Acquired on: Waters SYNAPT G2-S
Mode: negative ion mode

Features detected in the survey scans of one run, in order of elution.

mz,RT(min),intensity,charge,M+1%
809.500,11.05,5.2e2,-,-
325.184,11.05,4.3e2,-,-
355.321,11.06,8.9e2,-,-
817.451,11.06,7.8e2,-,-
674.401,11.06,5.9e2,-,-
879.523,11.06,5.8e2,-,-
913.582,11.06,5.1e2,-,-
850.482,11.08,1.4e3,-,-
723.493,11.08,1.3e3,-,-
634.371,11.08,8.5e2,-,-
889.499,11.08,8.3e2,-,-
746.422,11.08,7.9e2,-,-
875.561,11.08,5.1e2,-,-
548.296,11.10,3.7e3,1,22
578.238,11.10,2.0e3,-,-
870.519,11.10,6.9e2,-,-
787.549,11.10,4.2e2,-,-
874.501,11.11,1.7e3,-,-
844.517,11.11,1.1e3,-,-
887.476,11.11,1.0e3,-,-
852.572,11.11,8.0e2,-,-
724.506,11.13,1.5e3,-,-
749.575,11.13,1.3e3,-,-
898.502,11.13,1.2e3,-,-
833.599,11.13,8.9e2,-,-
893.481,11.13,8.4e2,-,-
873.495,11.13,7.8e2,-,-
913.492,11.13,7.5e2,-,-
820.573,11.13,5.5e2,-,-
797.583,11.13,4.7e2,-,-
807.496,11.15,9.7e2,-,-
816.498,11.15,8.5e2,-,-
311.295,11.15,7.8e2,-,-
333.247,11.15,5.4e2,-,-
785.463,11.15,3.8e2,-,-
817.500,11.17,3.6e3,1,69
819.512,11.17,3.1e3,-,-
718.537,11.17,2.2e3,-,-
828.486,11.17,1.8e3,1,70
838.431,11.17,1.7e3,-,-
865.449,11.17,1.3e3,-,-
873.547,11.17,1.3e3,1,59
888.476,11.17,1.1e3,-,-
604.360,11.17,8.6e2,-,-
858.675,11.17,8.1e2,-,-
818.527,11.17,6.5e2,-,-
804.506,11.17,6.2e2,-,-
732.372,11.17,5.5e2,-,-
848.501,11.17,4.9e2,-,-
882.518,11.19,4.1e3,-,-
854.588,11.19,2.7e3,1,59
878.499,11.19,1.9e3,-,-
877.507,11.19,1.8e3,-,-
806.580,11.19,1.7e3,-,-
467.299,11.19,1.7e3,1,34
771.571,11.19,1.6e3,1,65
800.469,11.19,1.6e3,-,-
640.292,11.19,1.6e3,-,-
880.497,11.19,1.4e3,-,-
786.502,11.19,1.4e3,-,-
862.549,11.19,1.4e3,-,-
900.514,11.19,1.1e3,-,-
875.511,11.19,1.1e3,-,-
823.543,11.19,9.9e2,1,79
781.502,11.19,9.5e2,-,-
790.497,11.19,7.5e2,-,-
422.276,11.19,7.4e2,-,-
704.377,11.19,7.2e2,-,-
902.504,11.19,7.1e2,-,-
756.513,11.19,7.0e2,-,-
736.488,11.19,6.9e2,-,-
891.512,11.19,6.5e2,-,-
893.468,11.19,6.3e2,-,-
721.478,11.19,6.0e2,-,-
581.309,11.19,5.6e2,-,-
803.479,11.19,5.1e2,-,-
799.428,11.19,5.0e2,-,-
788.581,11.19,4.9e2,-,-
690.398,11.19,4.8e2,-,-
841.500,11.21,3.5e3,1,55
715.507,11.21,3.1e3,-,-
829.576,11.21,2.4e3,-,-
845.477,11.21,1.7e3,-,-
807.508,11.21,1.7e3,-,-
832.508,11.21,1.5e3,-,-
848.539,11.21,1.1e3,-,-
840.470,11.21,1.1e3,-,-
688.382,11.21,9.7e2,-,-
898.583,11.21,9.6e2,-,-
646.612,11.21,8.4e2,-,-
805.496,11.21,7.6e2,-,-
743.485,11.21,7.5e2,-,-
395.256,11.21,5.8e2,-,-
636.347,11.21,5.2e2,-,-
890.501,11.21,5.1e2,-,-
819.565,11.21,4.9e2,-,-
875.528,11.21,4.7e2,-,-
847.492,11.21,4.3e2,-,-
797.530,11.23,2.4e3,1,55
874.468,11.23,1.7e3,1,46
896.490,11.23,1.5e3,1,65
796.517,11.23,1.3e3,-,-
828.474,11.23,1.3e3,-,-
780.566,11.23,1.2e3,-,-
869.478,11.23,1.0e3,1,78
618.376,11.23,1.0e3,-,-
796.581,11.23,9.2e2,-,-
904.515,11.23,8.3e2,-,-
914.498,11.23,8.3e2,-,-
744.488,11.23,7.4e2,-,-
851.482,11.23,7.3e2,-,-
605.371,11.23,7.2e2,-,-
780.514,11.23,7.0e2,-,-
900.490,11.23,6.7e2,-,-
861.497,11.23,6.6e2,-,-
801.550,11.23,6.5e2,-,-
873.527,11.23,5.9e2,-,-
758.498,11.23,5.6e2,-,-
846.668,11.23,5.5e2,-,-
876.573,11.23,5.0e2,-,-
777.500,11.23,4.9e2,-,-
461.271,11.23,4.5e2,-,-
846.436,11.25,2.8e3,-,-
826.473,11.25,2.7e3,-,-
793.500,11.25,2.3e3,-,-
789.506,11.25,2.3e3,-,-
783.510,11.25,2.3e3,-,-
782.495,11.25,2.3e3,-,-
821.527,11.25,2.0e3,1,67
814.432,11.25,1.9e3,-,-
464.314,11.25,1.8e3,-,-
578.345,11.25,1.7e3,-,-
731.485,11.25,1.7e3,1,42
795.516,11.25,1.5e3,-,-
802.482,11.25,1.5e3,-,-
733.498,11.25,1.3e3,1,43
888.492,11.25,1.2e3,-,-
761.532,11.25,1.1e3,-,-
825.468,11.25,1.1e3,-,-
912.485,11.25,1.0e3,-,-
870.518,11.25,1.0e3,-,-
812.510,11.25,1.0e3,-,-
862.511,11.25,9.9e2,1,63
846.517,11.25,9.5e2,1,75
849.562,11.25,9.5e2,-,-
725.529,11.25,9.1e2,-,-
803.516,11.25,8.9e2,-,-
787.508,11.25,8.9e2,-,-
798.417,11.25,8.8e2,-,-
702.398,11.25,8.2e2,-,-
812.434,11.25,7.7e2,-,-
660.387,11.25,7.4e2,-,-
778.501,11.25,7.2e2,-,-
697.477,11.25,6.5e2,-,-
782.534,11.25,6.1e2,-,-
683.592,11.25,6.0e2,-,-
935.536,11.25,5.6e2,-,-
823.558,11.25,5.5e2,-,-
858.475,11.25,5.3e2,-,-
716.486,11.25,5.3e2,-,-
784.544,11.25,5.1e2,-,-
337.206,11.25,4.9e2,-,-
803.465,11.25,4.4e2,-,-
745.500,11.26,4.2e3,-,-
808.511,11.26,3.7e3,1,47
822.435,11.26,3.1e3,-,-
840.448,11.26,3.1e3,-,-
856.501,11.26,2.5e3,-,-
843.512,11.26,2.1e3,-,-
878.509,11.26,1.5e3,-,-
791.486,11.26,1.2e3,-,-
650.367,11.26,1.1e3,-,-
804.516,11.26,1.1e3,1,63
799.542,11.26,9.7e2,-,-
824.440,11.26,9.6e2,-,-
570.508,11.26,9.0e2,-,-
794.533,11.26,8.9e2,-,-
885.608,11.26,7.6e2,-,-
832.540,11.26,7.5e2,-,-
672.387,11.26,6.8e2,-,-
664.380,11.26,6.8e2,-,-
810.490,11.26,6.7e2,-,-
894.492,11.26,6.7e2,-,-
952.549,11.26,6.5e2,-,-
632.357,11.26,5.8e2,-,-
892.523,11.26,5.2e2,-,-
662.400,11.26,4.7e2,-,-
779.562,11.28,3.1e3,-,-
801.456,11.28,1.5e3,-,-
824.467,11.28,1.3e3,-,-
852.488,11.28,1.3e3,1,45
806.508,11.28,1.2e3,-,-
847.548,11.28,9.6e2,-,-
819.484,11.28,8.3e2,-,-
845.544,11.28,7.0e2,-,-
606.376,11.28,6.6e2,-,-
805.502,11.30,1.1e3,-,-
872.489,11.30,1.0e3,-,-
816.544,11.30,9.0e2,-,-
816.462,11.30,8.6e2,-,-
